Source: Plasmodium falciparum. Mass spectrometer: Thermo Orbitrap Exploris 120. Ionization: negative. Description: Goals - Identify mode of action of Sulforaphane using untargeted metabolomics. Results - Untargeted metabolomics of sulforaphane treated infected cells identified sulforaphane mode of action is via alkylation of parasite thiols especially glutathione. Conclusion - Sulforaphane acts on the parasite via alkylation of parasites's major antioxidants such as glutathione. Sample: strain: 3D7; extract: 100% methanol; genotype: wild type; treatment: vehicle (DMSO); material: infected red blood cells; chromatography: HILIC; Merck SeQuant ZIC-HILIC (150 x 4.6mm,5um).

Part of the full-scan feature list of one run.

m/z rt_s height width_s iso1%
309.280 303 6.0e4 20 -
746.562 304 4.6e5 113 -
642.576 305 1.2e5 71 -
116.072 308 6.8e4 162 -
93.020 309 7.1e4 6 -
863.620 311 1.0e5 75 -
641.573 314 2.4e5 70 -
240.059 314 7.9e4 56 -
293.187 314 7.1e4 11 -
1041.807 315 7.3e4 71 -
93.020 316 7.2e4 8 -
651.650 316 5.9e4 85 -
108.996 317 1.3e5 64 -
92.022 317 7.4e4 141 -
279.191 317 6.4e4 8 -
725.494 320 6.2e4 35 -
792.538 321 6.9e4 7 -
279.191 323 8.6e4 14 -
75.007 324 2.2e5 15 -
93.020 324 6.8e4 14 -
185.155 327 6.6e4 76 -
884.538 327 6.1e4 40 -
313.078 328 2.6e5 78 -
806.498 328 7.7e4 28 -
283.256 329 7.3e4 18 -
132.868 329 5.9e4 11 -
214.833 330 8.4e4 20 -
125.900 331 1.7e5 31 -
285.271 331 1.0e5 19 -
196.867 331 7.4e4 34 -
185.112 331 6.1e4 22 -
130.931 332 6.0e5 36 -
127.897 332 6.5e4 36 -
203.129 332 7.9e4 38 -
314.078 332 6.3e4 44 -
165.041 333 4.2e5 137 -
293.195 334 3.0e5 72 -
221.082 335 4.9e5 61 -
279.191 335 9.0e4 6 -
212.835 335 8.9e4 24 -
